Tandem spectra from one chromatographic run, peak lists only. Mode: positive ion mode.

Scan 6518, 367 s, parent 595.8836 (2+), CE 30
133.0859:0.133;135.1165:0.069;204.1019:1.000;309.2787:0.291;323.1512:0.193;338.1752:0.154;378.2067:0.095;393.2091:0.068;437.2353:0.075;445.2631:0.072;481.2614:0.052;512.3155:0.152;578.5876:0.193;847.4486:0.131;865.4623:0.115;891.4650:0.152;909.4823:0.159;910.4927:0.056;935.5918:0.055;979.6213:0.092;980.6219:0.054;1023.6490:0.098

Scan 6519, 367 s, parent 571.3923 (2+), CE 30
121.1012:0.116;125.0037:0.045;131.0705:0.080;133.0860:1.000;134.0894:0.045;135.1171:0.056;137.0600:0.072;151.0965:0.064;155.0703:0.159;177.1119:0.215;195.1231:0.102;199.0968:0.103;239.1492:0.044;265.2547:0.056;283.1756:0.050;309.2786:0.951;310.2810:0.128;327.1995:0.049;371.2220:0.058;401.8371:0.047;730.3069:0.046;878.4041:0.052

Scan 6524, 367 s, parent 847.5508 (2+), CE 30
155.0707:0.076;175.0966:0.091;177.1122:0.290;184.0727:0.146;264.2682:0.133;265.2524:0.069;282.2793:0.458;283.1755:0.061;283.2831:0.131;300.2899:0.170;305.2482:0.111;307.2633:0.565;308.2665:0.086;309.2802:0.053;327.2012:0.052;384.3839:0.053;630.6221:0.055;648.6274:0.225;649.6321:0.127;666.6388:1.000;667.6426:0.811;847.5404:0.294

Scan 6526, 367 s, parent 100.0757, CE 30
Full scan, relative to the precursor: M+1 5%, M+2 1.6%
59.0604:0.028;100.0756:1.000

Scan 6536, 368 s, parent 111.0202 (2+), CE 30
69.9936:0.066;78.9990:0.395;79.9966:0.033;83.9968:0.121;88.0042:0.244;89.0022:0.017;90.0080:0.016;90.5069:1.000;91.0090:0.057;91.5046:0.101;93.0020:0.015;97.9997:0.025;99.5122:0.576;100.0138:0.041;100.5099:0.058;111.0202:0.647;115.9642:0.113;131.5336:0.060;133.9748:0.054;138.9799:0.073;139.9880:0.018;156.9904:0.021

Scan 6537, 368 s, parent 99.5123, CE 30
58.0289:0.809;69.0334:1.000;70.0508:0.394;82.0653:0.538;83.0855:0.586

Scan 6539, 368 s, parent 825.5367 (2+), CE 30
155.0701:0.158;175.0964:0.080;177.1122:0.398;184.0734:1.000;185.0772:0.126;195.1227:0.058;199.0967:0.056;221.1385:0.070;239.1492:0.072;243.1228:0.055;262.2523:0.050;283.1747:0.092;289.2523:0.061;305.2476:0.102;307.2630:0.769;308.2660:0.140;309.2791:0.260;310.2822:0.058;327.2012:0.077;331.1727:0.063;371.2281:0.056;419.2269:0.051

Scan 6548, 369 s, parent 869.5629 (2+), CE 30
151.1490:0.054;155.0705:0.109;161.1332:0.049;175.0964:0.109;177.1122:0.431;184.0735:0.062;195.1228:0.052;221.1380:0.070;226.9238:0.055;239.1496:0.083;243.1237:0.054;283.1751:0.096;289.2525:0.064;305.2500:0.049;307.2632:1.000;308.2651:0.158;309.2787:0.506;310.2816:0.103;327.2020:0.050;371.2257:0.052;419.2291:0.047;463.2567:0.048

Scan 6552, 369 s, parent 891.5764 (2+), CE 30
155.0710:0.079;175.0971:0.087;177.1123:0.369;199.0963:0.046;221.1380:0.053;226.9200:0.053;226.9467:0.046;239.1496:0.051;243.1234:0.044;283.1751:0.067;287.1513:0.068;289.2546:0.072;303.2332:0.082;304.2342:0.043;305.2478:0.050;307.2629:1.000;308.2648:0.112;309.2786:0.075;327.2017:0.058;351.2918:0.055;375.2045:0.048;809.4834:0.065

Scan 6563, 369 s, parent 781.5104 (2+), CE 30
151.0969:0.062;155.0697:0.149;161.1330:0.063;175.0972:0.115;177.1123:0.459;184.0729:0.275;199.0959:0.073;226.9229:0.050;239.1490:0.104;243.1219:0.076;245.2255:0.048;262.2529:0.168;283.1757:0.093;287.1472:0.065;305.2479:0.164;307.2637:1.000;308.2668:0.158;309.2789:0.317;310.2831:0.063;327.2013:0.050;419.2285:0.064;497.3114:0.056

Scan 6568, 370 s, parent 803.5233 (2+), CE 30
155.0708:0.122;175.0970:0.106;177.1123:0.401;184.0735:0.474;195.1231:0.085;199.0964:0.070;221.1379:0.064;239.1495:0.083;243.1243:0.046;264.2694:0.049;283.1752:0.097;287.1484:0.066;289.2522:0.057;300.2911:0.054;303.2317:0.076;305.2488:0.110;307.2633:1.000;308.2676:0.107;309.2787:0.067;327.2012:0.064;622.6137:0.247;623.6185:0.145

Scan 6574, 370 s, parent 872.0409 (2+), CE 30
177.1116:0.315;307.2632:0.919;308.2672:0.216;309.2787:1.000;349.1839:0.278;393.2112:0.311;437.2355:0.437;481.2625:0.516;525.2870:0.614;569.3135:0.566;613.3411:0.327;1417.8558:0.285;1419.7974:0.979;1420.7893:0.464;1461.8843:0.327;1463.8271:0.236;1505.9128:0.368;1506.9192:0.258;1549.9487:0.360;1550.9537:0.221;1593.9706:0.263;1594.9807:0.220

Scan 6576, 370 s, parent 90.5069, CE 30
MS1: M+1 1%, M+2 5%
44.0495:1.000;45.0528:0.027

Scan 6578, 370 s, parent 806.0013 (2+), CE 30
177.1116:0.171;184.0735:0.605;305.1569:0.177;307.2636:0.736;349.1846:0.186;393.2095:0.275;437.2366:0.394;481.2625:0.448;525.2870:0.439;569.3157:0.356;613.3459:0.130;1285.7831:0.231;1287.7141:1.000;1288.7233:0.581;1329.8234:0.233;1331.7451:0.264;1332.7247:0.170;1373.8380:0.316;1374.8473:0.199;1417.8687:0.359;1418.8528:0.182;1461.9032:0.254

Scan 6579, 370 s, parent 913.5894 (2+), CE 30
155.0700:0.151;175.0961:0.086;177.1120:0.383;199.0973:0.079;221.1392:0.062;225.1141:0.032;239.1495:0.058;283.1754:0.075;287.1497:0.065;289.2525:0.069;303.2328:0.039;304.2351:0.038;307.2632:1.000;308.2673:0.130;309.2788:0.627;310.2830:0.069;327.2005:0.061;333.2762:0.035;351.2901:0.045;371.2262:0.042;375.2018:0.036;831.4959:0.066

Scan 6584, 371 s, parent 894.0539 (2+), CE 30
177.1118:0.166;303.2321:0.269;307.2631:0.811;308.2680:0.173;349.1836:0.196;393.2079:0.280;437.2354:0.339;481.2621:0.393;525.2872:0.527;569.3148:0.461;613.3419:0.329;657.3675:0.174;1417.8711:0.165;1461.8910:0.252;1463.8208:1.000;1464.8186:0.427;1505.9191:0.316;1507.8477:0.308;1549.9481:0.335;1550.9495:0.203;1593.9779:0.270;1637.9950:0.234

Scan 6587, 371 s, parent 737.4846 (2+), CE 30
155.0704:0.138;175.0963:0.082;177.1122:0.442;184.0736:0.308;185.0771:0.129;195.1226:0.100;199.0966:0.084;221.1378:0.074;226.9411:0.117;239.1492:0.110;243.1237:0.071;245.2268:0.070;283.1762:0.119;287.1498:0.066;289.2513:0.065;305.2482:0.117;307.2632:1.000;308.2674:0.120;309.2789:0.294;311.2940:0.075;375.2025:0.059;433.2316:0.153

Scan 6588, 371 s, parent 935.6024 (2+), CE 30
155.0704:0.081;157.0865:0.041;163.1487:0.042;175.0966:0.064;177.1121:0.351;195.1227:0.042;199.0966:0.051;221.1389:0.052;226.9283:0.050;243.1206:0.043;283.1758:0.086;289.2534:0.073;307.2634:1.000;308.2678:0.156;309.2784:0.067;333.2771:0.041;351.2895:0.054;371.2267:0.042;375.2026:0.048;853.5092:0.075;854.0162:0.053;935.6092:0.619

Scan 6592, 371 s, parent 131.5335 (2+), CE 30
69.9936:0.027;78.9990:0.093;79.9967:0.015;83.9970:0.012;86.0964:0.434;88.0043:0.113;89.0020:0.016;90.5069:0.646;91.0089:0.036;91.5046:0.082;99.5122:0.506;100.0140:0.032;100.5099:0.069;111.0202:1.000;111.5219:0.092;112.0178:0.124;115.9640:0.027;131.5335:0.138;133.9748:0.021;138.9801:0.031;139.9880:0.014;156.9903:0.012

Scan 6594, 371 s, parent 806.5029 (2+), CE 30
184.0734:0.484;305.1573:0.220;307.2632:0.785;309.2774:0.187;349.1831:0.249;393.2104:0.257;437.2357:0.445;481.2614:0.545;525.2882:0.515;569.3145:0.429;1285.7709:0.178;1287.7144:1.000;1288.7174:0.610;1329.8180:0.217;1330.8287:0.176;1331.7493:0.327;1332.7368:0.248;1373.8513:0.295;1374.8364:0.202;1417.8595:0.271;1418.8795:0.214;1461.8925:0.212

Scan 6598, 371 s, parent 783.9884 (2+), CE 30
184.0733:1.000;307.2634:0.067;309.2788:0.153;311.2940:0.023;337.2733:0.021;339.2891:0.028;349.1833:0.019;393.2101:0.027;437.2353:0.036;481.2618:0.036;525.2880:0.038;569.3107:0.018;1243.6902:0.091;1244.6857:0.047;1285.7842:0.022;1287.7136:0.036;1288.7299:0.018;1329.8086:0.028;1330.8041:0.018;1373.8412:0.032;1374.8179:0.015;1417.8776:0.019

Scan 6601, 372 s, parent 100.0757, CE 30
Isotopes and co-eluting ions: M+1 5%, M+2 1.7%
59.0604:0.036;100.0757:1.000

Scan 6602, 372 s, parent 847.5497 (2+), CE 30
155.0703:0.080;175.0962:0.071;177.1122:0.365;184.0733:0.102;199.0972:0.047;221.1394:0.046;239.1489:0.081;243.1231:0.054;282.2797:0.121;283.1751:0.089;283.2840:0.059;287.1504:0.055;289.2526:0.048;307.2634:1.000;308.2668:0.198;309.2770:0.060;327.2002:0.048;371.2292:0.051;649.6315:0.082;666.6434:0.091;667.6428:0.454;668.6495:0.066

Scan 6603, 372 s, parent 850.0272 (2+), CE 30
177.1127:0.195;303.2321:0.216;307.2634:0.817;349.1839:0.237;393.2093:0.214;437.2361:0.354;481.2617:0.451;525.2881:0.489;569.3141:0.393;613.3416:0.216;1373.8468:0.191;1375.7678:1.000;1376.7659:0.504;1417.8654:0.320;1418.8745:0.169;1419.8046:0.288;1420.7866:0.177;1461.8900:0.324;1462.8993:0.211;1505.9214:0.316;1506.9260:0.201;1549.9441:0.231

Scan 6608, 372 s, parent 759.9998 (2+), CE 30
177.1122:0.026;184.0733:1.000;185.0767:0.033;307.2633:0.074;308.2659:0.014

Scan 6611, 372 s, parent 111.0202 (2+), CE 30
69.9937:0.049;78.9990:0.389;79.9966:0.037;83.9968:0.131;88.0043:0.250;89.0017:0.023;90.5070:1.000;91.0088:0.068;91.5046:0.076;93.0020:0.018;97.9999:0.023;99.5123:0.614;100.0137:0.047;100.5099:0.047;108.5174:0.014;111.0202:0.714;115.9641:0.109;131.5334:0.074;133.9748:0.056;138.9801:0.069;139.9870:0.022;156.9907:0.018

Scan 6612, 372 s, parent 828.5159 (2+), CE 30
307.2632:0.566;309.2788:0.571;349.1837:0.154;393.2095:0.192;437.2367:0.287;481.2618:0.370;525.2880:0.371;569.3142:0.269;648.6277:0.151;828.5153:1.000;1331.7418:0.684;1332.7401:0.427;1333.7532:0.130;1373.8428:0.195;1374.8450:0.136;1375.7771:0.255;1376.7606:0.132;1417.8710:0.206;1418.8693:0.149;1461.8942:0.228;1462.8989:0.171;1505.9120:0.141

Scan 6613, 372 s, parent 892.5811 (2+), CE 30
155.0704:0.079;175.0967:0.081;177.1122:0.318;178.1157:0.040;184.0730:0.036;195.1229:0.041;221.1380:0.046;239.1494:0.059;245.2263:0.038;283.1748:0.067;287.1487:0.050;289.2531:0.053;307.2633:1.000;308.2669:0.353;309.2764:0.094;327.2012:0.060;331.1736:0.039;351.2889:0.045;808.4826:0.046;808.9881:0.045;892.5920:0.209;1740.0499:0.038

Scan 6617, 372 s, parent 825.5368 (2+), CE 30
155.0707:0.104;175.0966:0.079;177.1122:0.322;184.0735:0.496;185.0773:0.064;195.1220:0.065;199.0961:0.069;221.1383:0.045;239.1481:0.082;243.1232:0.050;283.1751:0.085;287.1492:0.051;289.2524:0.040;307.2633:1.000;308.2674:0.135;309.2789:0.292;310.2828:0.042;327.2014:0.048;331.1740:0.036;351.2907:0.041;371.2274:0.039;375.2019:0.039

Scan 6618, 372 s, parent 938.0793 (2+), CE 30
177.1110:0.162;307.2633:1.000;308.2669:0.185;393.2092:0.273;437.2357:0.298;481.2612:0.337;525.2896:0.423;569.3156:0.441;613.3389:0.315;657.3690:0.205;1505.9241:0.185;1549.9506:0.244;1550.9940:0.184;1551.8719:0.942;1552.8766:0.573;1593.9635:0.287;1595.9142:0.249;1638.0031:0.260;1638.9917:0.252;1682.0349:0.280;1683.0244:0.165;1727.0286:0.160

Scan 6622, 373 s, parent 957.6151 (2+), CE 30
155.0704:0.098;157.0861:0.035;175.0965:0.080;177.1120:0.294;178.1162:0.034;199.0974:0.034;221.1391:0.058;239.1491:0.045;243.1228:0.038;283.1749:0.049;289.2520:0.062;307.2632:1.000;308.2671:0.184;309.2789:0.448;310.2827:0.104;327.2025:0.042;331.1753:0.035;333.2787:0.033;351.2909:0.038;874.5018:0.060;876.0203:0.044;957.6103:0.236

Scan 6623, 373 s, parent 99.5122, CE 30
56.8980:0.382;58.0291:0.951;59.0374:0.441;69.0335:1.000;82.0650:0.654

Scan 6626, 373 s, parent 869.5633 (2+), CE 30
151.1483:0.037;155.0702:0.127;157.0859:0.036;175.0969:0.087;177.1121:0.343;195.1224:0.038;199.0976:0.047;221.1381:0.054;239.1476:0.070;243.1228:0.040;283.1760:0.073;287.1490:0.040;289.2518:0.052;307.2632:1.000;308.2667:0.196;309.2788:0.334;310.2840:0.066;327.2003:0.070;337.3092:0.063;351.2911:0.039;371.2289:0.049;419.2271:0.047

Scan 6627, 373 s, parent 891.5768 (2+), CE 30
151.1483:0.039;155.0706:0.090;157.0864:0.042;175.0963:0.082;177.1121:0.370;178.1159:0.053;195.1230:0.046;199.0965:0.035;221.1381:0.046;239.1488:0.059;283.1752:0.073;287.1490:0.046;289.2513:0.067;307.2632:1.000;308.2667:0.338;309.2763:0.117;327.2008:0.040;331.1749:0.044;371.2280:0.050;808.4803:0.037;891.5880:0.062;1740.0547:0.051

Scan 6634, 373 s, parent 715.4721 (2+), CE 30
149.1322:0.052;155.0704:0.124;175.0965:0.079;175.1486:0.048;177.1123:0.400;184.0730:0.072;195.1225:0.091;199.0968:0.080;204.0868:0.058;239.1488:0.122;243.1216:0.058;245.2262:0.073;282.2793:0.162;283.1751:0.131;306.2799:0.531;307.2630:1.000;308.2667:0.174;313.2716:0.138;331.1753:0.072;339.2904:0.122;371.2270:0.054;575.5053:0.107

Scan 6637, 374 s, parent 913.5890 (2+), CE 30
155.0704:0.078;157.0864:0.031;161.1329:0.029;175.0966:0.097;177.1123:0.323;178.1157:0.034;195.1230:0.034;221.1389:0.040;239.1495:0.045;283.1732:0.053;289.2532:0.054;307.2634:1.000;308.2665:0.324;309.2787:0.330;310.2835:0.108;327.2020:0.063;337.3117:0.055;371.2261:0.041;375.2012:0.031;830.4922:0.065;830.9911:0.035;915.5621:0.092

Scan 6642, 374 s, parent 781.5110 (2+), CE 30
155.0708:0.119;157.0858:0.046;163.1483:0.042;175.0965:0.054;177.1121:0.316;184.0732:0.106;195.1221:0.064;199.0960:0.065;221.1391:0.045;239.1500:0.090;243.1223:0.065;245.2263:0.042;262.2542:0.057;283.1748:0.065;287.1496:0.065;289.2528:0.049;307.2633:1.000;308.2664:0.133;309.2791:0.298;327.2007:0.040;331.1743:0.057;375.2017:0.042

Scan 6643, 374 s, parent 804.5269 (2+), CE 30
155.0704:0.116;157.0869:0.043;175.0960:0.096;177.1123:0.372;178.1157:0.059;184.0735:0.214;195.1221:0.075;199.0966:0.060;221.1389:0.052;226.9324:0.044;239.1493:0.078;243.1234:0.046;283.1757:0.070;307.2634:1.000;308.2672:0.375;309.2757:0.105;327.2013:0.060;331.1752:0.050;375.2008:0.048;623.6182:0.095;624.6124:0.051;1563.9636:0.052

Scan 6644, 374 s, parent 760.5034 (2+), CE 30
177.1122:0.020;184.0733:1.000;185.0765:0.023;307.2632:0.049;308.2667:0.018;309.2784:0.021

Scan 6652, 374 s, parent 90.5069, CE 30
44.0495:1.000;45.0528:0.043;58.0772:0.028;72.0808:0.042

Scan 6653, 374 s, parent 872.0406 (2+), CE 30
177.1120:0.150;307.2633:0.807;308.2661:0.145;309.2786:0.216;349.1830:0.148;393.2094:0.190;437.2359:0.222;481.2616:0.314;525.2885:0.329;569.3153:0.265;613.3416:0.173;1417.8602:0.177;1419.7943:1.000;1420.7885:0.485;1461.8879:0.210;1463.8196:0.324;1464.8149:0.150;1505.9160:0.251;1506.9126:0.142;1549.9451:0.221;1550.9401:0.148;1593.9688:0.172

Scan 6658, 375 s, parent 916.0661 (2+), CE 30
177.1119:0.136;307.2633:0.944;308.2668:0.147;309.2780:0.188;349.1834:0.166;393.2094:0.181;437.2354:0.254;481.2623:0.291;525.2887:0.354;569.3147:0.316;613.3416:0.225;657.3649:0.131;1461.8810:0.136;1507.8469:1.000;1508.8490:0.476;1549.9457:0.194;1551.8784:0.252;1552.8857:0.136;1593.9642:0.238;1594.9613:0.162;1637.9985:0.211;1639.0034:0.140

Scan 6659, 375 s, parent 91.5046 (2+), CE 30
43.9799:0.982;57.4155:0.906;82.8153:0.878;97.6553:0.909;109.5986:1.000;118.9507:0.903

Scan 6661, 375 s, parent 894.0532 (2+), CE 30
177.1119:0.139;307.2632:0.863;308.2668:0.158;309.2779:0.141;349.1830:0.151;393.2096:0.191;437.2359:0.252;481.2618:0.304;525.2883:0.371;569.3145:0.310;613.3430:0.160;1461.8960:0.162;1463.8203:1.000;1464.8179:0.508;1505.9171:0.216;1507.8452:0.317;1508.8457:0.152;1549.9438:0.234;1550.9503:0.148;1593.9705:0.231;1594.9650:0.155;1638.0016:0.167

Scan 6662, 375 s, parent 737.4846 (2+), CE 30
155.0707:0.115;175.0967:0.069;177.1122:0.311;184.0735:0.148;185.0775:0.059;195.1225:0.078;199.0965:0.054;221.1378:0.043;239.1484:0.105;243.1227:0.076;245.2266:0.055;283.1762:0.063;287.1501:0.050;289.2527:0.047;305.2463:0.047;307.2633:1.000;308.2662:0.159;309.2792:0.240;327.2002:0.040;331.1766:0.046;419.2274:0.038;433.2338:0.079

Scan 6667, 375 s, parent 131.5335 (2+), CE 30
69.9936:0.031;78.9990:0.109;79.9967:0.014;83.9968:0.014;86.0964:0.397;88.0043:0.106;89.0019:0.016;90.5069:0.724;91.0089:0.042;91.5046:0.084;99.5122:0.545;100.0141:0.035;100.5098:0.065;111.0202:1.000;111.5219:0.084;112.0178:0.125;115.9640:0.030;119.5276:0.011;131.5335:0.132;133.9747:0.023;138.9799:0.029;139.9878:0.010

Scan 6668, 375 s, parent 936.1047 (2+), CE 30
151.1487:0.027;155.0701:0.057;157.0864:0.031;163.1489:0.029;175.0966:0.070;177.1122:0.304;221.1381:0.048;239.1495:0.047;283.1765:0.052;289.2520:0.054;307.2633:1.000;308.2672:0.190;309.2774:0.063;327.2018:0.052;331.1767:0.028;333.2810:0.033;351.2899:0.039;371.2288:0.032;419.2295:0.029;852.5095:0.047;853.5165:0.032;854.0175:0.039

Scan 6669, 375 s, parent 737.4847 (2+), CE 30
305.1562:0.077;306.2792:1.000;307.2624:0.278;309.2787:0.641;349.1844:0.075;393.2116:0.120;437.2352:0.165;481.2620:0.183;525.2892:0.116;740.4569:0.347;741.3741:0.107;1155.6348:0.542;1156.6357:0.273;1157.6359:0.085;1199.6633:0.287;1200.6597:0.143;1241.7590:0.089;1242.7653:0.075;1285.7837:0.096;1286.7949:0.082;1329.8160:0.076;1461.8877:0.068

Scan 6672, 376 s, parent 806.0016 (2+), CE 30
184.0733:0.199;305.1571:0.134;307.2632:0.664;308.2671:0.105;349.1836:0.158;393.2094:0.192;437.2353:0.228;481.2622:0.312;525.2881:0.286;569.3152:0.155;1285.7943:0.109;1287.7150:1.000;1288.7189:0.442;1329.8079:0.169;1331.7400:0.463;1332.7505:0.201;1373.8435:0.217;1374.8362:0.130;1417.8708:0.241;1418.8684:0.131;1461.8950:0.183;1593.9746:0.113

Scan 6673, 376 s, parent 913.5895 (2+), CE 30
155.0703:0.082;175.0968:0.073;177.1121:0.311;178.1161:0.046;195.1224:0.040;199.0961:0.037;221.1372:0.047;239.1499:0.047;283.1755:0.055;287.1496:0.036;289.2529:0.044;307.2633:1.000;308.2668:0.353;309.2776:0.173;310.2831:0.053;327.2018:0.047;337.3105:0.043;351.2881:0.044;830.4960:0.068;830.9943:0.046;915.5649:0.083;1784.1034:0.058

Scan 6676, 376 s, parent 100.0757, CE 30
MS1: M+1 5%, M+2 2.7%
59.0604:0.032;100.0757:1.000

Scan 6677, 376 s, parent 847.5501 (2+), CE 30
155.0699:0.070;175.0959:0.050;177.1121:0.284;184.0737:0.046;195.1224:0.033;221.1379:0.043;239.1483:0.057;264.2694:0.040;282.2793:0.154;283.1754:0.057;287.1486:0.037;289.2525:0.050;300.2916:0.058;307.2633:1.000;308.2668:0.135;327.2001:0.055;331.1758:0.042;463.2528:0.037;648.6277:0.063;649.6306:0.040;666.6390:0.303;667.6423:0.212

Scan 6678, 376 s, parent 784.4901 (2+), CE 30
184.0733:1.000;305.1579:0.029;307.2631:0.124;309.2787:0.056;339.2896:0.026;349.1833:0.028;393.2104:0.033;437.2363:0.050;481.2615:0.056;525.2880:0.048;569.3145:0.024;1243.6888:0.184;1244.6901:0.104;1245.6921:0.030;1287.7135:0.086;1288.7186:0.060;1329.8145:0.037;1330.8120:0.025;1373.8362:0.041;1374.8448:0.030;1417.8694:0.025;1418.8545:0.025

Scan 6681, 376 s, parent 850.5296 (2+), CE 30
305.1576:0.146;307.2633:0.808;308.2665:0.162;349.1833:0.163;393.2100:0.232;437.2357:0.249;481.2621:0.295;525.2885:0.273;569.3148:0.243;1375.7686:1.000;1376.7656:0.646;1377.7622:0.197;1417.8665:0.180;1418.8617:0.144;1419.7979:0.383;1420.8011:0.234;1461.8958:0.213;1462.8837:0.159;1505.9226:0.186;1506.9231:0.189;1549.9506:0.149;1550.9457:0.144

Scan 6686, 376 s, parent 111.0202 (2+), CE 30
69.9936:0.059;77.9989:0.012;78.9990:0.418;79.9966:0.032;83.9968:0.140;88.0043:0.245;89.0018:0.017;89.5069:0.015;90.5070:1.000;91.0091:0.054;91.5047:0.077;93.0020:0.016;97.9997:0.030;99.5122:0.546;100.0138:0.035;100.5099:0.046;111.0202:0.628;115.9641:0.117;131.5335:0.056;133.9746:0.060;138.9800:0.072;139.9876:0.017

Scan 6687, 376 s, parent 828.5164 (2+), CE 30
307.2632:0.709;308.2663:0.138;309.2790:0.210;349.1838:0.174;393.2098:0.187;437.2356:0.264;481.2626:0.321;525.2886:0.325;569.3137:0.218;613.3366:0.121;1331.7422:1.000;1332.7435:0.594;1333.7390:0.191;1373.8364:0.169;1374.8427:0.124;1375.7731:0.400;1376.7687:0.260;1417.8706:0.187;1418.8699:0.147;1461.8851:0.205;1462.8939:0.147;1505.9054:0.128

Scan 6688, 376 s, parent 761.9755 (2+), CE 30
184.0733:1.000;185.0770:0.137;261.1296:0.019;305.1569:0.022;307.2629:0.120;349.1827:0.019;393.2098:0.034;437.2355:0.047;457.2322:0.027;481.2617:0.056;525.2885:0.033;1199.6615:0.194;1200.6591:0.076;1241.7665:0.031;1243.6909:0.100;1244.6935:0.043;1285.7799:0.034;1286.7898:0.025;1329.8160:0.045;1330.8181:0.020;1373.8448:0.034;1505.9325:0.023

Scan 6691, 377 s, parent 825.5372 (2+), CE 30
155.0700:0.066;163.1483:0.032;175.0966:0.055;177.1122:0.298;184.0736:0.272;185.0768:0.047;195.1224:0.042;199.0965:0.037;221.1390:0.034;239.1480:0.073;243.1231:0.050;245.2269:0.041;283.1753:0.076;287.1488:0.035;289.2517:0.056;307.2632:1.000;308.2668:0.135;309.2786:0.101;327.2010:0.055;331.1755:0.039;351.2898:0.038;375.2014:0.034

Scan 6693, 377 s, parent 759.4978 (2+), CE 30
177.1121:0.025;184.0733:1.000;185.0767:0.020;307.2633:0.081;308.2664:0.026

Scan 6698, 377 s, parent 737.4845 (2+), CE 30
155.0707:0.059;161.1330:0.056;175.0965:0.064;177.1121:0.348;178.1160:0.060;195.1229:0.078;199.0966:0.072;239.1492:0.124;243.1218:0.095;263.2370:0.065;283.1748:0.080;287.1485:0.093;289.2523:0.063;304.2619:0.114;306.2799:0.105;307.2634:1.000;308.2663:0.410;309.2780:0.247;331.1755:0.057;433.2328:0.347;457.2339:0.082;739.4650:0.083

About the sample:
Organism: Lacticaseibacillus casei
Instrument: Thermo Orbitrap Exploris 120
Medium: MRS
Method: positive ion mode, reversed phase
Time: 2 hours
Dose: 1.5 mM
Material: bacterial cells
Genotype: wild type
Treatment: hydrogen peroxide oxidative stress
Dataset: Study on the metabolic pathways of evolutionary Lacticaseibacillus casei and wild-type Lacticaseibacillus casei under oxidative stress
